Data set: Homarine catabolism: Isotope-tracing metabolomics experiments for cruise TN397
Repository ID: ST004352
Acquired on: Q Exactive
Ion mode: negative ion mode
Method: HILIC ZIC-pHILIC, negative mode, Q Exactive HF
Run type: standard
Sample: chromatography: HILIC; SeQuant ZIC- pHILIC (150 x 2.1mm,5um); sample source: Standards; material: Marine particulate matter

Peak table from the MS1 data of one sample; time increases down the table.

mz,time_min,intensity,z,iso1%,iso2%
194.9056,19.46,4.0e4,-,-,-
110.0369,19.47,5.0e4,-,-,-
168.0772,19.47,4.9e4,-,-,-
148.1124,19.47,4.0e4,-,-,-
61.0012,19.49,3.1e5,-,-,-
182.0465,19.49,4.5e4,-,-,-
119.0479,19.49,4.4e4,-,-,-
61.0362,19.50,8.7e4,-,-,-
115.0139,19.50,8.5e4,-,-,-
96.0192,19.50,7.0e4,-,-,-
89.9797,19.50,5.8e4,-,-,-
125.0711,19.50,5.1e4,-,-,-
217.0728,19.50,4.9e4,-,-,-
93.0002,19.53,5.0e4,-,-,-
61.0431,19.53,4.8e4,-,-,-
118.0036,19.55,5.7e4,-,-,-
226.0735,19.55,4.2e4,-,-,-
85.0032,19.56,7.9e4,-,-,-
146.0544,19.56,7.4e4,-,-,-
119.0353,19.56,6.6e4,-,-,-
107.0368,19.56,6.5e4,-,-,-
68.0242,19.56,5.8e4,-,-,-
115.0057,19.58,5.1e4,-,-,-
283.2646,19.61,5.0e4,-,-,-
61.0362,19.63,7.6e4,-,-,-
102.0549,19.64,6.1e4,-,-,-
137.0711,19.67,4.1e4,-,-,-
147.0555,19.69,5.6e4,-,-,-
229.0844,19.69,4.8e4,-,-,-
143.0705,19.69,4.6e4,-,-,-
61.0084,19.70,5.8e4,-,-,-
119.0241,19.72,2.4e5,-,-,-
214.0802,19.72,8.7e4,-,-,-
185.0464,19.72,4.2e4,-,-,-
125.0711,19.73,6.8e4,-,-,-
164.0653,19.73,4.2e4,-,-,-
167.0568,19.75,4.5e4,-,-,-
180.0409,19.77,4.1e4,-,-,-
68.0243,19.80,5.7e4,-,-,-
69.0163,19.80,5.1e4,-,-,-
61.0174,19.81,5.3e5,-,-,-
238.8916,19.81,4.1e4,-,-,-
95.0240,19.84,5.2e5,-,-,-
61.9981,19.84,1.1e5,-,-,-
165.0408,19.84,5.4e4,-,-,-
109.0033,19.84,5.0e4,-,-,-
226.0735,19.84,4.2e4,-,-,-
203.0571,19.84,4.0e4,-,-,-
188.0573,19.86,8.0e4,-,-,-
61.0048,19.86,7.4e4,-,-,-
121.0590,19.86,5.7e4,-,-,-
114.0550,19.86,5.2e4,-,-,-
93.0002,19.86,4.6e4,-,-,-
136.0143,19.86,4.6e4,-,-,-
86.0236,19.87,4.8e5,-,-,-
107.0369,19.87,8.1e4,-,-,-
180.0772,19.87,5.9e4,-,-,-
118.0036,19.87,5.4e4,-,-,-
137.0459,19.89,1.1e5,-,-,-
115.0055,19.89,5.3e4,-,-,-
132.0387,19.90,5.3e4,-,-,-
199.0620,19.92,7.3e4,-,-,-
158.0716,19.92,6.5e4,-,-,-
66.0166,19.92,6.0e4,-,-,-
242.1047,19.92,4.3e4,-,-,-
87.0076,19.93,1.9e5,-,-,-
86.0236,19.95,5.1e5,-,-,-
135.0667,19.95,9.1e4,-,-,-
131.0817,19.95,7.6e4,-,-,-
127.0139,19.95,4.7e4,-,-,-
164.0652,19.95,4.3e4,-,-,-
80.0242,19.95,4.2e4,-,-,-
97.0032,19.97,9.3e4,-,-,-
173.1037,19.98,2.7e5,-,-,-
61.0271,19.98,1.0e5,-,-,-
230.1047,19.98,5.0e4,-,-,-
144.0194,19.98,4.6e4,-,-,-
190.0617,19.98,4.4e4,-,-,-
156.0406,19.98,4.2e4,-,-,-
102.0185,19.98,4.2e4,-,-,-
96.9763,20.00,7.8e4,-,-,-
176.0823,20.03,5.1e4,-,-,-
203.0570,20.03,4.1e4,-,-,-
61.0430,20.04,4.7e4,-,-,-
205.1594,20.06,4.3e4,-,-,-
188.0936,20.06,4.1e4,-,-,-
109.0032,20.07,4.2e4,-,-,-
109.9409,20.09,4.4e4,-,-,-
141.0660,20.12,6.4e4,-,-,-
263.9120,20.14,4.1e4,-,-,-
61.0040,20.15,6.2e4,-,-,-
61.0273,20.17,8.5e4,-,-,-
283.2646,20.17,5.5e4,-,-,-
207.9529,20.18,5.1e4,-,-,-
205.1593,20.18,4.1e4,-,-,-
117.0910,20.20,4.1e4,-,-,-
61.0368,20.21,6.8e4,-,-,-
83.0320,20.24,4.6e4,-,-,-
213.0885,20.26,4.6e4,-,-,-
95.0239,20.27,4.8e5,-,-,-
153.0297,20.27,5.2e4,-,-,-
112.0505,20.27,4.9e4,-,-,-
232.0840,20.29,4.4e4,-,-,-
114.0186,20.31,2.3e5,-,-,-
222.9297,20.31,6.8e4,-,-,-
89.9797,20.32,5.7e4,-,-,-
213.0885,20.34,5.9e4,-,-,-
102.0549,20.34,5.7e4,-,-,-
164.0570,20.34,4.1e4,-,-,-
243.0996,20.35,4.9e4,-,-,-
217.0726,20.35,4.7e4,-,-,-
102.0186,20.37,4.1e4,-,-,-
157.0113,20.40,8.3e4,-,-,-
68.0242,20.40,8.2e4,-,-,-
153.0297,20.40,6.1e4,-,-,-
137.0710,20.40,5.9e4,-,-,-
135.9817,20.40,5.1e4,-,-,-
185.0463,20.40,4.1e4,-,-,-
210.0591,20.41,1.9e5,-,-,-
112.0141,20.41,9.3e4,-,-,-
99.0553,20.41,4.8e4,-,-,-
66.0166,20.41,4.5e4,-,-,-
171.1384,20.43,7.1e4,-,-,-
122.0238,20.43,5.0e4,-,-,-
227.0575,20.43,4.9e4,-,-,-
128.0091,20.43,4.2e4,-,-,-
61.0005,20.44,5.5e5,-,-,-
61.0175,20.44,5.1e5,-,-,-
84.0443,20.44,6.3e4,-,-,-
211.9120,20.44,5.3e4,-,-,-
126.0186,20.44,5.0e4,-,-,-
156.9423,20.46,6.2e4,-,-,-
212.2353,20.46,4.0e4,-,-,-
96.0443,20.48,6.5e4,-,-,-
82.9598,20.49,8.0e4,-,-,-
100.9981,20.49,4.4e4,-,-,-
117.9276,20.49,4.1e4,-,-,-
61.9959,20.51,5.4e5,-,-,-
101.0345,20.51,1.2e5,-,-,-
61.9981,20.51,1.1e5,-,-,-
61.0089,20.51,9.6e4,-,-,-
61.0269,20.51,9.3e4,-,-,-
148.1122,20.51,4.2e4,-,-,-
148.0619,20.52,6.9e4,-,-,-
92.0259,20.52,5.7e4,-,-,-
99.0189,20.54,4.3e5,-,-,-
92.0494,20.54,1.6e5,-,-,-
107.0368,20.54,7.8e4,-,-,-
93.0195,20.54,7.3e4,-,-,-
169.0513,20.54,7.0e4,-,-,-
147.0555,20.54,6.1e4,-,-,-
180.0772,20.54,6.0e4,-,-,-
86.0236,20.55,5.4e5,-,-,-
159.0668,20.55,3.8e5,-,-,-
147.0667,20.55,2.8e5,-,-,-
158.0464,20.55,1.1e5,-,-,-
117.0199,20.55,9.4e4,-,-,-
164.0651,20.55,6.2e4,-,-,-
176.0822,20.55,5.2e4,-,-,-
93.0002,20.58,6.1e4,-,-,-
226.8980,20.58,5.1e4,-,-,-
121.0033,20.58,4.5e4,-,-,-
119.0433,20.58,4.4e4,-,-,-
83.0320,20.58,4.2e4,-,-,-
61.0269,20.60,1.0e5,-,-,-
214.0802,20.61,1.0e5,-,-,-
228.0698,20.61,6.3e4,-,-,-
95.0603,20.63,8.5e4,-,-,-
125.0539,20.63,4.5e4,-,-,-
110.0430,20.64,1.7e5,-,-,-
160.0621,20.64,1.1e5,-,-,-
165.0774,20.64,9.9e4,-,-,-
121.0509,20.66,5.3e5,-,-,-
110.0349,20.66,5.3e5,-,-,-
133.0509,20.66,4.6e5,-,-,-
121.0397,20.66,4.3e5,-,-,-
171.0669,20.66,3.6e5,-,-,-
162.0665,20.66,2.8e5,-,-,-
149.0460,20.66,2.7e5,-,-,-
89.0133,20.66,2.5e5,-,-,-
177.0775,20.66,1.9e5,-,-,-
187.0620,20.66,1.9e5,-,-,-
146.0351,20.66,1.9e5,-,-,-
144.0558,20.66,1.8e5,-,-,-
108.0556,20.66,1.6e5,-,-,-
172.0621,20.66,1.6e5,-,-,-
138.0299,20.66,1.4e5,-,-,-
135.0302,20.66,1.2e5,-,-,-
188.0573,20.66,1.1e5,-,-,-
147.0303,20.66,1.1e5,-,-,-
185.0826,20.66,1.0e5,-,-,-
119.0604,20.66,1.0e5,-,-,-
225.0891,20.66,7.4e4,-,-,-
176.0571,20.66,7.3e4,-,-,-
196.0624,20.66,7.0e4,-,-,-
93.0446,20.66,6.6e4,-,-,-
80.0242,20.66,6.5e4,-,-,-
147.0555,20.66,5.7e4,-,-,-
130.0401,20.68,5.3e5,-,-,-
186.0779,20.68,2.2e5,-,-,-
184.0623,20.68,1.1e5,-,-,-
228.0888,20.68,9.6e4,-,-,-
190.0617,20.68,7.9e4,-,-,-
203.0569,20.68,7.6e4,-,-,-
203.0933,20.68,7.1e4,-,-,-
218.0680,20.68,5.7e4,-,-,-
112.0029,20.68,5.5e4,-,-,-
229.0841,20.68,5.2e4,-,-,-
185.0463,20.68,5.1e4,-,-,-
207.0884,20.68,5.0e4,-,-,-
153.0661,20.68,4.7e4,-,-,-
188.0936,20.68,4.7e4,-,-,-
241.0844,20.68,4.7e4,-,-,-
117.0910,20.71,4.2e4,-,-,-
61.0043,20.72,6.2e4,-,-,-
153.0297,20.72,5.8e4,-,-,-
205.1594,20.72,5.7e4,-,-,-
120.0192,20.74,1.6e5,-,-,-
190.0729,20.74,1.2e5,-,-,-
180.0773,20.74,7.6e4,-,-,-
135.0383,20.74,6.9e4,-,-,-
230.1047,20.74,6.6e4,-,-,-
121.0590,20.74,4.5e4,-,-,-
243.0998,20.74,4.2e4,-,-,-
205.0728,20.75,1.0e5,-,-,-
91.0389,20.75,6.6e4,-,-,-
172.0509,20.75,6.1e4,-,-,-
84.0443,20.75,6.0e4,-,-,-
109.9409,20.75,4.5e4,-,-,-
211.0735,20.75,4.1e4,-,-,-
211.9124,20.77,4.6e4,-,-,-
61.0362,20.78,9.8e4,-,-,-
61.0087,20.78,7.7e4,-,-,-
226.0734,20.78,4.5e4,-,-,-
67.0289,20.80,2.6e5,-,-,-
85.0032,20.80,8.2e4,-,-,-
182.0563,20.80,4.9e4,-,-,-
189.0414,20.80,4.0e4,-,-,-
61.0174,20.81,4.5e5,-,-,-
92.0259,20.81,5.1e4,-,-,-
164.9387,20.83,5.3e4,-,-,-
61.0084,20.84,8.3e4,-,-,-
109.0032,20.84,4.8e4,-,-,-
107.0240,20.86,5.0e5,-,-,-
124.0506,20.86,4.9e5,-,-,-
139.0503,20.86,1.7e5,-,-,-
173.0462,20.86,1.6e5,-,-,-
200.0573,20.86,7.4e4,-,-,-
137.0540,20.86,7.2e4,-,-,-
171.1383,20.86,5.9e4,-,-,-
176.0653,20.86,5.8e4,-,-,-
156.0406,20.86,5.6e4,-,-,-
127.0139,20.86,5.5e4,-,-,-
100.9981,20.86,4.5e4,-,-,-
121.0590,20.86,4.4e4,-,-,-
99.0440,20.86,4.4e4,-,-,-
107.0368,20.88,9.9e4,-,-,-
153.0662,20.88,5.0e4,-,-,-
168.0771,20.88,4.7e4,-,-,-
164.0652,20.88,4.5e4,-,-,-
205.1595,20.89,4.4e4,-,-,-
190.0617,20.89,4.3e4,-,-,-
207.9528,20.94,5.8e4,-,-,-
132.0386,20.94,4.2e4,-,-,-
66.0165,20.97,6.8e4,-,-,-
168.0408,20.97,6.8e4,-,-,-
119.0479,20.97,5.3e4,-,-,-
135.9817,20.97,4.2e4,-,-,-
61.0006,21.01,5.3e5,-,-,-
226.0735,21.01,4.9e4,-,-,-
141.0660,21.05,5.7e4,-,-,-
134.0714,21.06,1.6e5,-,-,-
61.0269,21.06,9.5e4,-,-,-
94.0399,21.06,9.3e4,-,-,-
78.9177,21.06,7.2e4,-,-,-
199.0620,21.06,5.5e4,-,-,-
230.1047,21.06,5.4e4,-,-,-
182.0565,21.06,5.3e4,-,-,-
167.0567,21.06,5.3e4,-,-,-
136.0142,21.06,5.2e4,-,-,-
83.0320,21.06,5.2e4,-,-,-
102.0185,21.06,4.9e4,-,-,-
164.9387,21.08,5.1e4,-,-,-
100.9981,21.08,4.4e4,-,-,-
146.0462,21.08,4.1e4,-,-,-
76.9902,21.11,4.5e5,-,-,-
61.0262,21.11,8.2e4,-,-,-
114.0550,21.11,5.1e4,-,-,-
162.0301,21.12,5.6e4,-,-,-
214.0803,21.14,8.9e4,-,-,-
148.0620,21.14,4.0e4,-,-,-
61.0084,21.17,8.0e4,-,-,-
122.0237,21.17,4.7e4,-,-,-
68.0242,21.20,7.2e4,-,-,-
135.0384,21.20,4.5e4,-,-,-
180.0407,21.22,5.5e4,-,-,-
115.0057,21.23,6.5e4,-,-,-
199.0734,21.23,4.9e4,-,-,-
211.0735,21.23,4.7e4,-,-,-
124.0141,21.23,4.6e4,-,-,-
87.0440,21.25,2.9e5,-,-,-
96.9589,21.25,2.4e5,-,-,-
100.0393,21.25,1.8e5,-,-,-
207.0884,21.26,5.3e4,-,-,-
205.1594,21.26,4.7e4,-,-,-
168.0771,21.26,4.6e4,-,-,-
124.0395,21.28,6.4e4,-,-,-
228.0697,21.28,6.2e4,-,-,-
155.0354,21.28,5.5e4,-,-,-
131.0434,21.28,5.1e4,-,-,-
91.0389,21.29,6.2e4,-,-,-
225.0892,21.29,6.1e4,-,-,-
241.0843,21.29,6.0e4,-,-,-
226.0733,21.29,4.2e4,-,-,-
107.0240,21.31,5.1e5,-,-,-
97.0396,21.31,4.4e5,-,-,-
69.0163,21.31,7.3e4,-,-,-
139.0139,21.31,4.4e4,-,-,-
66.0166,21.32,6.3e4,-,-,-
190.0617,21.32,4.7e4,-,-,-
101.0597,21.34,2.3e5,-,-,-
61.0430,21.35,5.2e4,-,-,-
61.0015,21.37,2.3e5,-,-,-
164.0651,21.39,5.9e4,-,-,-
199.0620,21.39,5.0e4,-,-,-
207.9529,21.39,5.0e4,-,-,-
148.0620,21.40,5.8e4,-,-,-
168.0408,21.40,5.8e4,-,-,-
112.0506,21.40,5.5e4,-,-,-
113.0233,21.40,4.0e4,-,-,-
121.0590,21.40,4.0e4,-,-,-
102.0185,21.42,5.2e4,-,-,-
117.0911,21.43,5.5e4,-,-,-
83.0320,21.48,6.1e4,-,-,-
61.0085,21.49,8.5e4,-,-,-
126.0186,21.49,6.6e4,-,-,-
135.9441,21.52,2.7e5,-,-,-
61.0270,21.52,8.2e4,-,-,-
122.0430,21.52,4.4e4,-,-,-
229.0842,21.52,4.1e4,-,-,-
74.0235,21.54,4.4e5,-,-,-
119.0478,21.54,5.1e4,-,-,-
144.9745,21.54,5.1e4,-,-,-
135.0384,21.54,4.7e4,-,-,-
91.0306,21.55,5.5e4,-,-,-
211.9120,21.55,4.2e4,-,-,-
61.0018,21.57,2.6e5,-,-,-
137.9396,21.59,1.3e5,-,-,-
222.9296,21.59,6.3e4,-,-,-
225.0891,21.59,6.2e4,-,-,-
232.0839,21.59,5.0e4,-,-,-
199.0620,21.60,6.6e4,-,-,-
153.0297,21.60,6.0e4,-,-,-
108.0273,21.60,4.0e4,-,-,-
61.0173,21.62,5.3e5,-,-,-
182.0564,21.62,5.0e4,-,-,-
141.0660,21.63,5.6e4,-,-,-
181.0726,21.63,4.0e4,-,-,-
107.0240,21.65,5.4e5,-,-,-
110.0349,21.65,5.1e5,-,-,-
98.0236,21.65,4.5e5,-,-,-
111.0553,21.65,4.5e5,-,-,-
124.0506,21.65,4.5e5,-,-,-
140.0456,21.65,2.0e5,-,-,-
156.9423,21.65,6.7e4,-,-,-
61.0368,21.65,6.1e4,-,-,-
115.0057,21.65,5.7e4,-,-,-
126.0186,21.65,4.5e4,-,-,-
227.0575,21.65,4.4e4,-,-,-
263.9118,21.65,4.2e4,-,-,-
214.0808,21.66,7.9e4,-,-,-
174.9405,21.66,4.2e4,-,-,-
122.0237,21.68,4.4e4,-,-,-
85.0031,21.72,9.3e4,-,-,-
68.0242,21.72,5.6e4,-,-,-
61.0430,21.72,4.6e4,-,-,-
201.0778,21.74,1.2e5,-,-,-
107.0368,21.74,8.5e4,-,-,-
136.0142,21.74,6.9e4,-,-,-
123.0383,21.74,6.4e4,-,-,-
196.0624,21.74,6.2e4,-,-,-
207.0884,21.74,5.3e4,-,-,-
190.0616,21.74,4.9e4,-,-,-
192.0773,21.74,4.7e4,-,-,-
108.0322,21.74,4.7e4,-,-,-
108.0273,21.74,4.1e4,-,-,-
61.0269,21.76,1.0e5,-,-,-
61.0012,21.79,2.9e5,-,-,-
61.1154,21.79,2.1e5,-,-,-
139.0503,21.80,1.6e5,-,-,-
159.0304,21.82,9.5e4,-,-,-
118.0036,21.82,7.4e4,-,-,-
99.0552,21.82,6.8e4,-,-,-
89.0133,21.83,2.4e5,-,-,-
199.0621,21.83,6.3e4,-,-,-
147.0555,21.83,6.2e4,-,-,-
219.0884,21.83,5.1e4,-,-,-
93.0196,21.83,4.8e4,-,-,-
176.0823,21.83,4.6e4,-,-,-
164.0652,21.83,4.6e4,-,-,-
